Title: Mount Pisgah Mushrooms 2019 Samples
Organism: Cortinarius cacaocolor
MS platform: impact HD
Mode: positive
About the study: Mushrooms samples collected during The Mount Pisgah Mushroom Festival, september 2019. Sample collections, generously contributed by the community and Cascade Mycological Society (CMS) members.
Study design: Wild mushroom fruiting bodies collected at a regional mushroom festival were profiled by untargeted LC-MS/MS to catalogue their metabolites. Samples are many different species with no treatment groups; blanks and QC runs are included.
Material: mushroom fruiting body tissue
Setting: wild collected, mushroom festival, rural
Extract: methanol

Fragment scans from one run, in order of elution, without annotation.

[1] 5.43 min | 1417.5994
> 20 %: 155.048 / 1417.599
5–20 %: 241.092 / 327.134
≤ 5 %: 156.052 / 259.104 / 328.138 / 345.145 / 413.175 / 431.186

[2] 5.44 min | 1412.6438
> 20 %: 155.048 / 241.092 / 327.134 / 345.145
5–20 %: 173.060 / 259.104 / 413.175 / 431.185 / 499.215 / 517.224

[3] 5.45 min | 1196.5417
> 20 %: 155.048 / 241.092 / 301.117
5–20 %: 215.075 / 259.104 / 327.135 / 387.158 / 1193.711 / 1194.699 / 1196.556

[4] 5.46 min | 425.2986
> 20 %: 105.043 / 235.132 / 253.145 / 254.151 / 265.145 / 281.139 / 283.157 / 300.162 / 301.168 / 425.299

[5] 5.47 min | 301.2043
> 20 %: 117.045 / 131.061 / 133.077 / 145.078 / 159.095 / 173.112
5–20 %: 105.043 / 109.074 / 155.063 / 185.114

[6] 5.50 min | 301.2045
> 20 %: 131.061 / 133.077 / 173.112
5–20 %: 105.043 / 109.075 / 117.044 / 134.080 / 147.094 / 159.094 / 185.113

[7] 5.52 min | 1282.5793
> 20 %: 155.049 / 241.092 / 301.117 / 387.158
5–20 %: 156.052 / 215.074 / 327.134 / 345.145 / 473.198 / 1282.580

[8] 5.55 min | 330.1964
> 20 %: 154.028 / 172.040
5–20 %: 126.030 / 128.046 / 140.047 / 145.078 / 154.064 / 155.031 / 161.111 / 173.043

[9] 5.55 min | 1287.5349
> 20 %: 155.049 / 1287.536
5–20 %: 147.095 / 285.210 / 299.189 / 315.183 / 317.202 / 327.134 / 409.236 / 1283.835

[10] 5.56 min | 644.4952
> 20 %: 187.093 / 315.185 / 333.198
5–20 %: 173.112 / 269.176 / 313.168 / 316.190 / 331.178 / 641.396 / 641.437

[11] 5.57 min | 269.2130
> 20 %: 129.045 / 131.061 / 143.062 / 145.078 / 157.079 / 171.096 / 173.113 / 185.113 / 199.131
5–20 %: 159.095

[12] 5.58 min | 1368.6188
> 20 %: 155.048 / 241.092 / 301.117 / 327.134 / 387.158 / 1368.619
5–20 %: 215.075 / 345.146 / 413.175 / 473.198

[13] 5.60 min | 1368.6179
> 20 %: 155.048 / 241.092 / 301.116 / 327.134 / 387.157
5–20 %: 215.074 / 345.146 / 413.176 / 473.198 / 1368.619

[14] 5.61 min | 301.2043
> 20 %: 131.061 / 133.077 / 173.112
5–20 %: 105.043 / 109.075 / 117.044 / 134.081 / 147.094 / 159.095 / 185.113

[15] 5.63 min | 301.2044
> 20 %: 131.061 / 133.077 / 173.112
5–20 %: 105.042 / 117.044 / 143.062 / 145.078 / 147.094 / 159.095 / 185.113

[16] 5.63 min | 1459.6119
> 20 %: 1459.611
5–20 %: 155.048 / 241.092 / 301.117
≤ 5 %: 156.052 / 215.075 / 327.134 / 387.158 / 1455.655 / 1456.660

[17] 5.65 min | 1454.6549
> 20 %: 155.048 / 215.074 / 241.092 / 301.117 / 327.134 / 387.158 / 1454.654
5–20 %: 413.175 / 473.198 / 559.238

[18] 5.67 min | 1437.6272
> 20 %: 155.048 / 241.092 / 301.117 / 387.157
5–20 %: 156.052 / 215.075 / 327.133 / 413.176 / 473.198 / 559.238

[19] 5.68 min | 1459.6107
> 20 %: 155.048 / 1459.611
5–20 %: 241.091 / 301.116
≤ 5 %: 156.053 / 215.074 / 327.134 / 387.159 / 625.245 / 797.324

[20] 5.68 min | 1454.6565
> 20 %: 155.048 / 241.091 / 301.117
5–20 %: 156.051 / 215.075 / 327.134 / 387.157 / 413.172 / 473.198 / 1454.658

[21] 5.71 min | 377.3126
> 20 %: 157.079 / 159.095 / 377.313
5–20 %: 149.110 / 158.082 / 171.096 / 183.097 / 251.165 / 252.171 / 253.179

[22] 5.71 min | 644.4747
> 20 %: 474.375 / 644.474
5–20 %: 236.134 / 388.227 / 406.238 / 456.365 / 475.378 / 626.464
≤ 5 %: 315.184 / 407.243

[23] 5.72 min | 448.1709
> 20 %: 145.006 / 177.035 / 188.088
5–20 %: 105.043 / 178.038 / 233.066 / 261.063 / 329.081 / 420.175 / 433.144

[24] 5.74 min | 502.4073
> 20 %: 236.134 / 502.408
5–20 %: 144.079 / 237.138 / 337.169 / 484.397 / 485.400 / 499.381
≤ 5 %: 121.076

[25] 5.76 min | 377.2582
> 20 %: 236.142 / 377.259
5–20 %: 81.040 / 109.074 / 121.078 / 123.092 / 157.080 / 249.151 / 337.197 / 338.199

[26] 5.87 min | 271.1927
> 20 %: 93.042 / 105.042 / 131.063 / 133.077 / 145.077 / 147.057 / 155.064 / 189.108 / 229.141 / 271.192

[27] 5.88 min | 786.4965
> 20 %: 184.054 / 337.264 / 352.240 / 353.243 / 496.359 / 754.564 / 756.578 / 772.575 / 783.528 / 786.497

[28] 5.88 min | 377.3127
> 20 %: 157.079 / 159.095 / 251.165 / 252.172 / 377.312
5–20 %: 158.084 / 171.096 / 183.097 / 237.148 / 253.179

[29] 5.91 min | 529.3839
> 20 %: 345.231 / 443.308 / 444.311 / 529.383
5–20 %: 121.037 / 248.160 / 346.234
≤ 5 %: 445.313

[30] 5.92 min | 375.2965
> 20 %: 157.079 / 159.094 / 195.100 / 209.115 / 223.131 / 235.132 / 249.149 / 250.157 / 251.162 / 375.296

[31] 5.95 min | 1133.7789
> 20 %: 211.127 / 324.219 / 437.308 / 550.396 / 663.482 / 697.468 / 810.553 / 811.558 / 1020.694 / 1133.780

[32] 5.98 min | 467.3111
> 20 %: 187.093 / 315.184
5–20 %: 135.093 / 188.096 / 199.094 / 269.177 / 316.188 / 465.293
≤ 5 %: 109.075 / 368.346

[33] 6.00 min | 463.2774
> 20 %: 187.017 / 299.223
5–20 %: 188.020 / 300.227 / 463.277
≤ 5 %: 205.030

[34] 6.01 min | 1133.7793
> 20 %: 184.054 / 324.218 / 437.307 / 550.395 / 551.397 / 663.482 / 697.466 / 810.552 / 811.556 / 1133.775

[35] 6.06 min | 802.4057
> 20 %: 113.034 / 135.018 / 247.080 / 359.138 / 471.195 / 583.251
5–20 %: 95.021 / 207.084 / 360.142 / 695.307

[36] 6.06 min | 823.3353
> 20 %: 184.054 / 375.113 / 487.170 / 599.224 / 711.280 / 774.591 / 823.336
5–20 %: 263.055 / 706.528 / 821.551

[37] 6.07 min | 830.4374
> 20 %: 113.034 / 184.054 / 443.236
5–20 %: 95.021 / 225.094 / 425.228 / 827.522 / 827.593 / 828.502 / 830.436

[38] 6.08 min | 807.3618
> 20 %: 135.018 / 247.079 / 359.138 / 360.141 / 471.195 / 583.249 / 807.361
5–20 %: 248.083 / 472.199 / 695.306

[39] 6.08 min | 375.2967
> 20 %: 157.080 / 209.116 / 223.131 / 235.133 / 249.149 / 250.156 / 251.163 / 375.297
5–20 %: 195.098 / 197.113

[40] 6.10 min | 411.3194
> 20 %: 105.043 / 133.077 / 135.093 / 145.077 / 147.096 / 149.109 / 157.078 / 171.098 / 197.113 / 215.124

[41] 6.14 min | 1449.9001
> 20 %: 1449.896
≤ 5 %: 584.378 / 585.385 / 698.474 / 727.458 / 845.545 / 1428.924 / 1429.922 / 1430.933 / 1447.894

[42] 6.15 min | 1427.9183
> 20 %: 324.216 / 471.290 / 550.396 / 584.382 / 697.467 / 731.450 / 844.536 / 957.621 / 991.604 / 1427.912

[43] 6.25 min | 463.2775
> 20 %: 355.216 / 463.277
5–20 %: 356.220
≤ 5 %: 373.228

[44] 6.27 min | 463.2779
> 20 %: 355.216 / 463.277
5–20 %: 356.219
≤ 5 %: 177.035

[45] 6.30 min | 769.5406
> 20 %: 317.234 / 481.289 / 482.295 / 769.541
5–20 %: 187.017 / 318.238 / 483.299 / 624.371 / 750.593
≤ 5 %: 732.581

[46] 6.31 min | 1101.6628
> 20 %: 1099.650 / 1101.662
5–20 %: 411.323 / 699.392 / 827.476 / 1097.631 / 1098.637
≤ 5 %: 571.311 / 955.564 / 1097.691

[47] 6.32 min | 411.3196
> 20 %: 173.076 / 175.091 / 191.088
5–20 %: 69.038 / 145.078 / 147.058 / 174.080 / 192.092 / 393.308 / 411.315

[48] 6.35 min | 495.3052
> 20 %: 355.216 / 495.306
5–20 %: 236.133 / 356.218 / 493.326 / 493.383
≤ 5 %: 337.263 / 380.384 / 480.364 / 492.312

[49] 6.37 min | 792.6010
> 20 %: 184.054 / 498.376 / 512.360 / 652.480 / 653.480 / 756.581 / 774.590 / 775.593 / 789.559 / 792.600

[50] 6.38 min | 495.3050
> 20 %: 355.216 / 495.305
5–20 %: 236.133 / 356.220
≤ 5 %: 380.383 / 480.360 / 493.326

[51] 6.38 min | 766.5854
> 20 %: 474.374 / 481.290 / 502.407 / 748.576 / 749.577 / 764.642 / 766.583
5–20 %: 236.134 / 482.294 / 763.630

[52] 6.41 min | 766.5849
> 20 %: 317.234 / 481.288 / 482.294 / 502.407 / 764.642
5–20 %: 236.134 / 483.296 / 498.376 / 748.575 / 766.580

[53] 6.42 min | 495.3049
> 20 %: 355.215 / 495.304
5–20 %: 236.135 / 356.220 / 493.327
≤ 5 %: 380.385

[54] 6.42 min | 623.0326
> 20 %: 477.987 / 540.004 / 558.014 / 623.032
5–20 %: 393.965 / 455.984 / 475.990 / 541.004 / 545.251 / 621.449

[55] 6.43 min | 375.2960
> 20 %: 157.080 / 195.097 / 209.115 / 223.132 / 235.132 / 249.149 / 250.156 / 251.164 / 375.296
5–20 %: 221.115

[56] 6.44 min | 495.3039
> 20 %: 236.134 / 355.214 / 493.321 / 495.306
5–20 %: 95.058 / 109.074 / 237.136 / 356.217 / 380.387 / 480.360

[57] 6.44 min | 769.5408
> 20 %: 184.054 / 317.236 / 479.272 / 481.289 / 482.292 / 748.575 / 766.589 / 766.651 / 767.516 / 769.542

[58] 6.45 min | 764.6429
> 20 %: 502.407 / 762.626 / 764.643
5–20 %: 236.134 / 498.375 / 500.389 / 748.574 / 761.463 / 761.504 / 761.611

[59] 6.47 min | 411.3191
> 20 %: 173.075 / 191.087 / 411.317
5–20 %: 69.038 / 109.075 / 135.092 / 175.092 / 269.176 / 287.189 / 341.238

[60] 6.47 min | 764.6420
> 20 %: 502.407 / 762.626 / 764.642
5–20 %: 184.053 / 236.133 / 498.375 / 500.391 / 503.411 / 761.465 / 761.614
